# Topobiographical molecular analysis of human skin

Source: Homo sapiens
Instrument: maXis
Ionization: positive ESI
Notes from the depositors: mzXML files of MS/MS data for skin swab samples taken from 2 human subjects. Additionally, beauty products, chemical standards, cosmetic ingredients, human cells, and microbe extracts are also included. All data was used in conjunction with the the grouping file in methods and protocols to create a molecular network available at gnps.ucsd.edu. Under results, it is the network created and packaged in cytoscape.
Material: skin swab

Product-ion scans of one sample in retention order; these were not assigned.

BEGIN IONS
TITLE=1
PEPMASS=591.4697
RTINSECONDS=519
588.9135 999
582.9501 908
588.4057 898
583.4475 757
587.9131 757
173.1496 616
568.9362 434
583.9496 424
117.0916 394
589.3686 384
580.3878 363
247.0480 353
589.8870 323
157.1148 313
269.7233 313
588.7614 313
589.7336 303
579.3680 293
END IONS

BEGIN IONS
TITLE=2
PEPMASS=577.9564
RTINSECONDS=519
577.9491 999
568.9342 700
569.4348 460
173.1528 224
571.4112 155
569.9366 141
115.1108 107
571.9119 97
298.7390 73
117.0897 69
231.1944 69
233.1729 63
269.7193 60
327.7589 56
572.4137 43
175.1318 37
570.4380 33
289.2373 32
END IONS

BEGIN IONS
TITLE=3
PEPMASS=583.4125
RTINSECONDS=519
580.4265 999
579.9237 661
580.9280 577
583.4041 371
581.4303 224
173.1526 168
571.9126 116
571.4091 96
572.4141 89
243.1745 77
214.1554 71
231.1936 62
272.1953 59
115.1121 44
272.6973 34
301.7164 31
END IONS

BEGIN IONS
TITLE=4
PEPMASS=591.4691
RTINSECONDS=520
591.4615 999
173.1525 95
588.9141 95
582.9450 92
588.4112 87
587.9116 59
583.4481 56
365.1341 39
569.4401 37
175.1327 34
115.1141 34
174.1588 32
568.9380 32
463.3584 27
589.3953 27
588.5439 25
117.0879 23
579.8934 22
END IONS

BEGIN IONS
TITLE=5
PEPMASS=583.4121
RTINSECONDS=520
580.4277 999
580.9266 700
579.9238 612
583.4070 339
581.4294 229
571.4105 137
571.9119 135
572.4150 118
173.1523 110
243.1747 82
115.1108 76
214.1539 71
231.1951 52
185.1316 49
301.2180 45
272.1954 40
330.2389 34
572.9177 33
END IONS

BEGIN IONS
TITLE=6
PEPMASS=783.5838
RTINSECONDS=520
781.0952 999
780.5930 997
781.5977 561
173.1528 158
115.1104 110
231.1939 106
117.0909 90
233.1725 76
772.5809 42
772.0789 34
780.7134 32
175.1287 30
773.0848 30
END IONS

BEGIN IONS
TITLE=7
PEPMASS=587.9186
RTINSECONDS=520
587.9113 999
579.3947 390
582.9448 210
579.8982 187
173.1523 125
586.1160 125
583.4478 115
584.4031 107
580.4063 105
175.1312 100
580.7569 97
115.1110 92
579.8414 80
289.2369 77
581.1012 77
585.4156 77
295.2258 70
283.7350 67
END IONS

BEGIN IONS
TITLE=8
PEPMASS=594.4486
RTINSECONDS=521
591.4631 999
591.9632 932
594.4415 683
592.4647 531
583.4485 171
173.1512 162
582.9503 159
590.8896 89
583.9507 87
115.1107 82
117.0924 82
591.3929 80
591.8945 77
584.4464 75
290.2408 67
571.4117 60
568.9409 57
289.2362 55
END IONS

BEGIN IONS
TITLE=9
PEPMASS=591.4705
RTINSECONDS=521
591.4621 999
582.9445 214
588.4131 146
588.9116 134
583.4483 132
589.4056 114
587.9159 109
115.1104 90
117.0898 76
173.1537 62
231.1915 59
569.9316 48
365.1398 43
568.9313 43
589.7360 43
584.4512 42
580.3969 41
589.9128 40
END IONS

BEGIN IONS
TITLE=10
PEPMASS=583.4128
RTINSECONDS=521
580.4271 999
579.9245 671
580.9276 666
583.4056 408
581.4291 240
571.9116 139
173.1523 139
571.4112 91
214.1543 79
115.1112 71
272.1953 71
243.1749 65
572.4146 60
231.1953 58
301.2159 57
301.7175 55
185.1324 41
572.9177 41
END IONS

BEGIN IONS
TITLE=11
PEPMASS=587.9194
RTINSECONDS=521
587.9106 999
583.4521 235
582.9485 190
580.4081 109
173.1498 107
579.9023 107
579.3936 101
365.1360 92
231.1940 89
585.4078 87
233.1683 84
251.1678 81
295.2240 81
309.2072 72
584.4045 60
117.0932 57
289.2312 57
115.1110 55
END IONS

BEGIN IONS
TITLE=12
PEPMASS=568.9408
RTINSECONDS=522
568.9332 999
173.1525 834
269.7178 419
115.1105 312
231.1947 311
298.7386 261
233.1736 192
117.0900 156
214.1532 141
327.7601 130
241.1992 129
243.1750 122
272.1947 112
270.2187 111
289.2365 109
175.1317 98
301.2152 97
405.3203 82
END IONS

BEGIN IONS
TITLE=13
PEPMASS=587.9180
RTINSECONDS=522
587.9117 999
586.1011 150
579.4017 144
173.1529 135
579.8976 123
117.0887 110
583.4473 106
580.4023 97
175.1292 91
583.9500 91
291.2182 89
582.9472 80
568.9320 74
115.1086 63
464.4343 63
584.4235 63
569.4356 61
585.1097 57
END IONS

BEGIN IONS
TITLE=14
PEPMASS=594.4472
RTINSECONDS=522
591.4613 999
591.9647 989
594.4413 694
592.4637 604
227.1974 324
582.9470 184
231.1910 163
591.8900 115
583.4532 113
569.4354 107
590.8894 105
117.0907 82
175.1306 82
591.3838 82
405.3268 77
173.1541 63
365.1512 59
572.4138 59
END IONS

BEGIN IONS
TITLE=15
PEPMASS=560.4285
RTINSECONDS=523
173.1517 999
233.1727 573
231.1939 530
115.1106 420
175.1310 382
117.0893 370
349.2571 250
174.1556 219
291.2173 207
262.1984 163
465.3365 158
407.2964 139
523.3721 115
101.0956 113
347.2796 108
289.2326 104
337.0991 99
115.0746 97
END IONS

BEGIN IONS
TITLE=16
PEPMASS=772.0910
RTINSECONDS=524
772.0811 999
173.1520 689
231.1933 442
117.0903 250
175.1308 203
298.7383 200
269.7114 196
270.2176 168
233.1752 164
405.3199 164
385.7925 157
763.5645 139
466.3397 132
234.1748 121
386.3046 118
115.1116 111
174.1551 111
357.2930 111
END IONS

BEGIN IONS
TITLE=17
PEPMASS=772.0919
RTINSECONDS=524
173.1521 999
231.1918 752
115.1103 699
291.2127 426
299.7401 340
269.7163 313
298.7359 306
327.7532 306
289.2385 293
365.1384 286
582.3964 266
769.5436 266
117.0924 260
301.2093 253
357.2804 246
176.1346 240
233.1727 233
313.2003 200
END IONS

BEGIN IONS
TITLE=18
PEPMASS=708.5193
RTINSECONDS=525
365.1342 999
663.4486 957
383.1410 835
439.2029 568
664.4589 435
366.1407 419
327.0733 385
440.2027 370
495.2653 328
496.2652 217
384.1384 172
665.4566 164
307.1080 145
251.0441 122
343.2458 122
607.3926 118
609.4044 118
327.7518 107
END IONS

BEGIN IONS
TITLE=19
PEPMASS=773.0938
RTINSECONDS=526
231.1926 999
173.1517 568
327.7567 406
117.0898 362
233.1709 323
270.2193 289
175.1313 260
289.2372 240
347.2795 215
299.2353 196
339.2446 191
405.3114 191
115.1114 181
269.7214 181
328.2595 152
337.1012 152
481.8601 152
112.0857 147
END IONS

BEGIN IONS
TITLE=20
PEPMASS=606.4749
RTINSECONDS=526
597.9544 999
598.9577 976
598.4583 908
227.2000 817
234.1703 817
603.3970 726
283.2560 658
365.1352 636
298.7334 568
142.0935 545
414.8277 545
273.1490 522
301.7166 522
441.2608 522
600.4273 522
115.1121 477
436.8326 477
569.9447 477
END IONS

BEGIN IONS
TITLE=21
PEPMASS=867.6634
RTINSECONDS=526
867.6560 999
115.1102 329
117.0888 188
231.1940 156
175.1299 145
173.1526 119
233.1718 105
357.7614 105
862.8218 90
185.1284 80
232.1977 80
241.1984 80
299.7411 76
415.9582 76
477.3564 76
722.3042 76
465.3141 72
775.6009 72
END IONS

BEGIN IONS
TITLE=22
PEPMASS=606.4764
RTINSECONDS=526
606.4678 999
597.9536 441
598.4579 213
173.1510 166
159.1347 153
117.0931 127
600.4391 119
485.3733 104
233.1752 93
598.9532 93
600.9341 93
175.1300 88
604.4192 83
272.1872 70
601.4336 70
386.3023 67
115.1109 65
298.7542 62
END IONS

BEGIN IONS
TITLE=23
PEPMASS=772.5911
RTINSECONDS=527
772.5814 999
173.1525 693
231.1934 300
115.1111 273
269.7197 207
289.2327 169
414.8251 139
543.3870 136
233.1727 131
117.0906 126
298.7362 120
327.7589 120
415.3233 115
347.2799 112
174.1551 109
356.7823 109
357.2825 104
763.5504 104
END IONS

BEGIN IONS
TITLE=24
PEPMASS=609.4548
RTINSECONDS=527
606.4634 999
606.9683 979
609.4481 764
598.4536 619
607.4686 534
173.1524 349
597.9556 312
598.9592 213
115.1130 202
231.1931 170
600.4312 167
599.4927 142
233.1758 133
369.2580 133
485.3798 131
117.0910 114
270.2175 99
176.1295 97
END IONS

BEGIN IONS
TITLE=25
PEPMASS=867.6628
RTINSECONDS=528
867.6548 999
173.1505 415
115.1118 222
117.0928 197
233.1777 148
786.5585 140
785.5547 136
308.1640 115
787.0534 111
231.1968 107
864.6637 107
232.1873 99
108.0850 95
229.2226 95
339.2906 95
159.1347 90
175.1323 90
474.9391 90
END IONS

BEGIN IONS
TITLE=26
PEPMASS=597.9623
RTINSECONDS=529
269.7169 999
233.1736 874
173.1516 780
115.1115 694
231.1931 593
270.2181 484
243.1729 351
117.0882 296
203.1789 296
298.7396 289
443.8419 281
175.1319 258
250.2078 250
330.2353 226
581.4032 218
251.1904 203
299.2346 203
212.1749 195
END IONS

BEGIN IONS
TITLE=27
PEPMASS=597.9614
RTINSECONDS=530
597.9538 999
173.1530 523
269.7186 345
231.1931 338
115.1110 284
117.0893 241
233.1750 177
298.7384 176
270.2205 164
243.1733 150
299.2397 140
327.7611 136
214.1531 132
272.6994 100
289.2354 96
347.2788 94
241.1979 85
301.2158 83
END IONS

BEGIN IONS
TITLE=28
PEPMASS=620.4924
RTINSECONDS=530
620.4835 999
612.4728 207
617.9305 184
611.9709 172
617.7999 155
617.4278 152
617.4628 152
616.9385 100
618.5259 100
117.0918 92
618.1389 90
608.4338 87
231.1884 77
401.3099 75
173.1476 72
151.1516 70
233.1614 70
370.7878 67
END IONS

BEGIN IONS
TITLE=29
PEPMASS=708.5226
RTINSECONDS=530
663.4501 999
439.2018 659
383.1382 609
708.5130 532
664.4534 471
495.2624 458
365.1316 434
327.0783 343
607.3874 222
496.2657 209
147.1151 145
175.1326 111
307.1167 111
440.2047 108
439.7922 98
608.4117 98
331.2273 94
366.1357 94
END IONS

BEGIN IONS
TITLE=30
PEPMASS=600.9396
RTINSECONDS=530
173.1532 999
597.9536 926
598.4534 901
598.9546 634
231.1942 615
600.9348 456
117.0900 411
301.2178 361
269.7200 309
233.1741 300
115.1130 295
272.1978 245
328.2615 238
175.1303 236
214.1561 227
174.1555 211
298.7426 207
299.2393 157
END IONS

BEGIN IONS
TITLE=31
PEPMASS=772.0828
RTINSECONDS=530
772.0775 999
173.1517 547
117.0875 370
231.1926 318
115.1114 298
175.1293 266
174.1535 241
269.7191 183
233.1738 145
347.2760 129
298.7361 115
291.2204 112
327.7587 110
415.3261 110
299.2341 104
330.2330 101
289.2350 99
385.8010 96
END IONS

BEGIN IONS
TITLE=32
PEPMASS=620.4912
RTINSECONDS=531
620.4824 999
611.9678 97
617.9334 96
617.4342 87
616.9304 76
618.4404 66
608.9271 52
617.8041 46
618.4108 46
173.1538 44
231.1926 44
612.4749 39
609.4087 38
328.2604 37
613.4764 37
612.9712 31
117.0892 29
289.2355 24
END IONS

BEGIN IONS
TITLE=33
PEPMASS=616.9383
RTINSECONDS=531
616.9328 999
173.1498 210
608.9186 163
611.9633 160
608.4243 139
233.1722 136
613.9246 124
612.4766 110
609.4114 100
280.1828 88
613.4283 86
597.9435 81
613.4785 81
231.1945 76
612.9700 69
280.6888 65
298.7301 65
608.3181 65
END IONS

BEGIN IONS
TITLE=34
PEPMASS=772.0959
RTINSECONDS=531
173.1544 999
231.1958 824
115.1102 695
327.7612 500
356.7807 427
175.1297 335
233.1744 330
289.2357 314
117.0912 299
347.2782 252
443.8504 242
298.7341 232
251.1843 206
770.0503 191
631.3356 185
174.1529 165
429.2910 165
366.1281 160
END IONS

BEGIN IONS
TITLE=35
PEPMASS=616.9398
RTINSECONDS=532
616.9327 999
611.9714 230
608.4199 222
613.4328 157
117.0883 149
173.1511 134
115.1120 130
612.4728 121
615.4320 107
298.7418 88
598.4542 84
612.9610 80
280.1839 78
608.9220 75
281.1822 69
597.9513 67
614.4440 67
233.1755 61
END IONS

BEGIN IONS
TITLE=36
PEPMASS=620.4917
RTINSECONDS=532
611.9693 999
617.9330 943
616.9284 932
173.1525 685
617.4312 675
598.4592 515
117.0888 494
612.4689 453
618.4397 438
233.1735 355
115.1106 330
231.1960 314
608.9220 247
312.7600 227
341.7679 221
327.7629 216
597.9419 211
612.9718 211
END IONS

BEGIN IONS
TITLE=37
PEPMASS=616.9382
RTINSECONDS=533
616.9315 999
611.9722 179
115.1126 158
173.1511 152
613.4293 144
608.9230 132
608.4187 129
609.4173 108
280.1835 106
612.4756 96
251.1632 63
598.4553 62
232.1910 61
175.1334 59
231.1932 55
597.9468 51
233.1739 49
612.9308 46
END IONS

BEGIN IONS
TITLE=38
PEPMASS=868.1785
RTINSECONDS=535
173.1515 999
233.1754 785
231.1886 401
785.5484 357
174.1552 339
117.0910 321
611.4295 312
611.9162 294
786.0732 268
185.1325 241
865.8613 232
101.0930 214
145.1121 214
305.1974 214
821.9190 214
99.0787 205
292.2198 205
289.2062 187
END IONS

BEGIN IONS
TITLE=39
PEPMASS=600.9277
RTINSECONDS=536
597.9532 999
173.1519 933
598.4555 832
115.1105 484
231.1950 454
598.9557 425
600.9318 402
269.7187 380
233.1732 332
214.1554 330
117.0898 267
298.7380 257
272.1962 251
174.1543 240
327.7583 230
175.1326 226
330.2366 205
243.1746 199
END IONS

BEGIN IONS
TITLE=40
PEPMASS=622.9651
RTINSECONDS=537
620.9860 999
620.4826 688
622.9600 518
115.1114 135
619.9080 129
620.4152 109
619.4189 106
173.1529 95
117.0900 93
617.8046 93
617.4632 86
611.9678 81
175.1326 73
597.9492 73
619.7812 72
620.9094 68
232.1971 64
269.7151 64
END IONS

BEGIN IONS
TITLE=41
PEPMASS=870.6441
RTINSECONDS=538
868.1600 999
867.6579 862
870.6357 532
868.6603 484
173.1541 381
231.1941 171
117.0924 154
174.1564 88
337.2576 85
115.1125 83
261.7056 68
298.7338 68
424.9928 68
443.8419 68
775.6628 68
861.1068 68
868.5848 68
289.2158 65
END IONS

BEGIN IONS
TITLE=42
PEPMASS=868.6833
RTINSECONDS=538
173.1518 999
115.1103 884
117.0917 756
231.1973 589
523.3421 410
214.1516 384
175.1293 371
444.8100 371
867.1616 371
772.6070 333
202.1007 320
347.2840 320
137.1069 307
233.1744 307
215.1624 295
860.4476 295
863.9562 295
865.6985 295
END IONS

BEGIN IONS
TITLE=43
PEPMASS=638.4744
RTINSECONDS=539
635.4912 999
635.9883 503
638.4702 446
636.4912 292
173.1528 260
626.9720 255
627.4739 138
629.9553 126
298.7441 108
311.2184 94
115.1105 90
231.1926 85
175.1301 83
347.2692 83
269.7165 76
414.8384 73
635.5904 73
629.4672 71
END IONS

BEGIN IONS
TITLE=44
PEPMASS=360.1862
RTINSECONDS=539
163.0739 999
105.0315 331
164.0759 215
107.9672 88
106.0352 69
107.0376 69
358.2546 66
233.1251 63
105.0537 55
138.9967 52
END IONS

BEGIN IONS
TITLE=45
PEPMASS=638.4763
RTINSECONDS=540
638.4667 999
635.9887 998
635.4873 887
636.4907 716
626.9763 256
627.4762 215
173.1529 162
117.0907 145
627.9780 136
115.1100 126
233.1747 83
269.7201 74
630.4526 64
301.7100 52
115.0740 51
629.9594 51
481.3854 49
429.2881 46
END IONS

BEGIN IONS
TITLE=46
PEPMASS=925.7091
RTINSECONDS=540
922.0090 999
923.0139 314
925.6954 220
924.0121 72
231.1951 62
175.1327 49
173.1527 44
115.1116 39
END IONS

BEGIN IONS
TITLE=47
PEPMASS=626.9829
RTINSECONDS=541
626.9747 999
173.1526 383
231.1940 351
624.7944 351
625.4651 337
269.7226 260
625.1287 229
115.1099 205
233.1711 186
327.7626 162
270.2179 122
299.2404 122
347.2698 120
619.1201 120
623.4705 109
214.1487 106
272.1967 106
298.7369 106
END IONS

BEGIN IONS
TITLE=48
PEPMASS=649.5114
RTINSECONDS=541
649.5062 999
337.0998 368
647.4418 139
641.4882 100
646.4504 100
309.2014 94
642.4827 94
637.4379 91
630.7745 74
231.1944 71
365.1285 65
521.4199 65
338.1138 62
342.2818 62
377.1935 62
627.9614 62
643.7230 62
157.1222 59
END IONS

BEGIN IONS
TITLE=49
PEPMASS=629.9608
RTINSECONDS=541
173.1514 999
626.9786 736
298.7385 656
627.4738 624
115.1106 543
629.9559 403
627.9756 379
117.0894 333
231.1937 333
327.7577 266
272.1960 249
233.1761 242
269.7217 224
359.2575 221
347.2755 179
214.1529 165
356.7790 151
301.2155 147
END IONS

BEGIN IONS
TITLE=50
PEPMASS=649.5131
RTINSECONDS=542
649.5056 999
337.1021 320
646.4498 217
645.9523 201
646.9533 104
173.1519 78
115.1093 73
640.9891 62
338.1006 53
341.7668 46
627.4839 44
233.1644 43
342.7783 40
642.2253 37
647.9451 37
422.2998 35
642.3008 35
359.2635 34
END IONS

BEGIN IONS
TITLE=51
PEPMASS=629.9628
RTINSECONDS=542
626.9745 999
173.1521 966
627.4761 924
115.1108 519
627.9784 489
629.9556 484
231.1928 454
289.2375 344
243.1727 325
117.0894 320
233.1723 304
269.7204 302
272.1938 253
298.7380 218
327.7571 215
214.1539 168
487.3260 159
175.1332 152
END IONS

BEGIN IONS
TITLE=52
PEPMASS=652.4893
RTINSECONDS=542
650.0043 999
649.5036 743
650.5076 523
652.4854 387
337.1044 223
173.1505 153
338.1114 138
641.4929 138
640.9922 131
649.4249 123
115.1121 106
641.9894 90
649.9261 65
307.2536 61
365.1353 58
641.1274 51
231.1923 49
394.0583 49
END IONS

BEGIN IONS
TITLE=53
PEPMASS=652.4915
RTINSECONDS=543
649.5036 999
650.0050 885
650.5080 595
652.4828 429
337.1028 134
648.9336 131
641.9880 79
649.4308 78
231.1938 70
649.9286 54
173.1521 50
640.9937 45
650.4182 44
627.4734 43
642.4874 43
338.1071 42
115.1107 39
117.0887 39
END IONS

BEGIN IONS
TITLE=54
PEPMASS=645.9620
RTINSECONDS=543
640.9888 999
642.4536 816
637.4395 801
641.9486 450
117.0868 343
641.9980 335
115.1122 328
637.9471 275
173.1487 252
289.2368 221
495.3721 221
640.7851 221
627.9658 213
231.1936 206
157.1239 191
329.1860 183
396.2715 183
627.4879 175
END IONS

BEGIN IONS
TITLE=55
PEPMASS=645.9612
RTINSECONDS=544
642.9496 999
642.4492 981
115.1107 742
637.4394 724
637.9408 660
640.9890 651
643.0038 605
641.9504 568
173.1516 449
642.4948 422
117.0897 385
626.9887 385
641.4963 339
643.5123 321
231.1963 312
638.4448 293
617.3992 257
251.1931 247
END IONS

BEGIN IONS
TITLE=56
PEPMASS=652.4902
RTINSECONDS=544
650.0054 999
649.5040 929
652.4842 581
650.5079 397
649.4329 83
173.1518 80
640.9902 77
648.9298 61
641.4919 59
117.0880 52
337.1041 47
641.9931 47
649.9323 44
115.1095 41
627.4788 38
642.5095 33
626.9781 32
116.1139 31
END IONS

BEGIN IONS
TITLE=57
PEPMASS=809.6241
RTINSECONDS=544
809.6141 999
115.1125 201
173.1512 190
231.1930 166
641.9519 136
175.1309 129
117.0902 109
640.4572 109
807.5128 99
137.1022 92
424.3289 85
725.9435 85
807.0764 85
332.8613 82
428.2655 82
255.2394 78
640.5841 78
641.4378 78
END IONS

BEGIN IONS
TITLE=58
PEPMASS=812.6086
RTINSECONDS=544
809.6125 999
810.1168 911
810.6195 504
175.1303 280
640.4382 280
117.0909 266
173.1519 205
641.4420 163
656.1661 145
289.2341 135
485.3464 131
115.0711 126
294.0309 126
385.7907 126
682.4068 121
810.7236 121
159.1397 112
579.4105 112
END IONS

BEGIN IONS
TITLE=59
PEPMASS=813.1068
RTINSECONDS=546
809.6160 999
810.1180 751
810.6183 533
813.0948 394
811.1279 308
640.4435 238
117.0903 232
173.1532 192
231.1979 162
233.1709 126
641.4463 126
115.1102 122
371.2299 116
640.9485 106
116.1142 96
619.4410 89
439.3422 86
810.8864 86
END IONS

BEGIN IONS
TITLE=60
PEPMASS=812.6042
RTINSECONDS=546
809.6134 999
810.1168 944
810.6139 717
812.5935 609
173.1530 173
115.1091 115
640.9422 98
233.1736 95
640.4388 86
117.0901 78
327.7583 77
99.0792 71
175.1272 66
641.9507 58
810.8993 58
801.1072 55
232.1987 53
684.5896 51
END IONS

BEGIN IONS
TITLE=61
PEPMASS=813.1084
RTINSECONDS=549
810.1163 999
809.6149 841
810.6175 783
813.1014 417
811.1205 314
173.1521 168
117.0895 135
115.1094 114
118.0953 97
233.1711 81
174.1584 71
289.2489 71
311.2175 69
371.2477 67
369.2650 62
231.1937 61
365.1428 52
811.2380 52
END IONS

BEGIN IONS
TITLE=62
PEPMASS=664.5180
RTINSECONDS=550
664.5121 999
655.9995 237
199.1704 216
327.7649 186
662.1668 186
115.1117 173
117.0915 161
233.1756 152
656.4972 152
659.4660 148
662.6068 127
301.7207 118
416.3281 118
661.4693 118
123.9438 110
626.9909 110
273.1659 106
173.1510 102
END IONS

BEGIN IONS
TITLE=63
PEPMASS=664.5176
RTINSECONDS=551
664.5098 999
655.9966 120
658.4764 81
173.1515 66
662.4551 51
115.1105 45
289.2369 44
199.1711 38
657.4934 34
662.1733 33
656.4937 31
298.7439 29
657.0110 28
656.9897 27
243.1828 26
326.1881 26
190.9916 25
174.1552 24
END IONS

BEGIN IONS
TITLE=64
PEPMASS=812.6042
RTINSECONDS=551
810.1164 999
812.5931 756
809.6140 734
810.6172 583
173.1524 154
115.1099 106
117.0895 64
231.1945 64
175.1315 61
233.1738 58
99.0775 43
801.0979 36
174.1566 35
372.2479 33
365.1313 30
END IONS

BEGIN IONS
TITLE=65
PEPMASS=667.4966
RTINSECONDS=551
665.0107 999
664.5084 777
665.5106 593
173.1525 164
658.4714 133
115.1103 111
655.9932 107
117.0886 78
601.4287 68
656.5018 68
657.9904 66
656.9971 58
369.2605 56
647.1371 55
665.1063 55
133.0906 48
231.1940 48
336.7621 48
END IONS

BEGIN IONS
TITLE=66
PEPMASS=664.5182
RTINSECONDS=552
664.5103 999
656.4984 75
173.1534 58
655.9951 57
656.9988 52
231.1928 49
115.1114 43
117.0887 40
298.7358 26
327.7622 23
662.5038 23
233.1759 21
175.1302 19
658.4736 19
387.2759 19
269.7200 18
189.1457 18
658.9807 17
END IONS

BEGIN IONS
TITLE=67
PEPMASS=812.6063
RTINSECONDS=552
809.6136 999
810.1165 915
810.6177 585
173.1530 160
115.1109 85
117.0898 54
115.0735 38
175.1312 37
231.1952 35
801.1032 34
371.2405 34
233.1737 32
END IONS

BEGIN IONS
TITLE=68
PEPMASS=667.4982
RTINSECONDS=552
665.0112 999
664.5094 998
665.5119 389
655.9932 112
173.1526 110
656.4987 91
117.0899 70
658.4825 59
231.1949 54
656.9931 51
298.7413 49
233.1739 46
386.3023 31
END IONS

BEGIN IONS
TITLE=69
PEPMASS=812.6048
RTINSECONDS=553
810.1176 999
809.6141 660
812.5946 606
810.6171 434
173.1534 107
117.0902 73
231.1932 51
115.1108 42
END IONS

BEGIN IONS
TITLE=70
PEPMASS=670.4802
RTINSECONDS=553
667.4901 999
666.9873 689
667.9899 333
668.4915 149
173.1531 65
658.9736 63
214.1546 34
115.1111 33
231.1918 33
END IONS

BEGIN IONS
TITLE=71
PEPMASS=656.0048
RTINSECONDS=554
655.9970 999
173.1521 589
269.7186 296
231.1950 273
115.1108 262
233.1740 218
289.2374 139
298.7378 137
117.0899 128
327.7614 106
270.2198 88
175.1311 77
308.2469 76
328.2600 65
232.1989 61
214.1535 60
356.7809 60
159.1353 59
END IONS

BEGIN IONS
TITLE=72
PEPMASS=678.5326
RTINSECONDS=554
678.5244 999
365.1348 373
674.9714 302
337.1024 256
675.4756 201
675.9711 153
173.1518 111
231.1932 108
117.0894 105
366.1355 103
676.4716 78
670.0236 68
676.9731 68
676.7338 61
367.1433 51
338.1081 50
157.1146 43
505.6557 43
END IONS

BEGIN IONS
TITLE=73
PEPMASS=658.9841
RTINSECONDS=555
655.9943 999
656.4971 766
173.1512 692
656.9977 466
231.1942 341
117.0915 258
269.7173 229
115.1117 226
298.7383 222
233.1728 206
270.2171 161
347.2802 134
289.2354 121
243.1759 110
299.2397 108
385.8033 105
290.2417 94
443.8459 89
END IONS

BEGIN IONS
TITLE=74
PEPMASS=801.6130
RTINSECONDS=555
298.7354 999
173.1532 741
231.1967 718
117.0905 662
115.1114 606
385.8044 539
233.1721 438
799.2665 426
799.9359 404
234.1750 382
269.7145 382
407.2956 382
618.4715 382
289.2358 348
291.2253 326
561.8859 314
569.4420 303
583.3797 303
END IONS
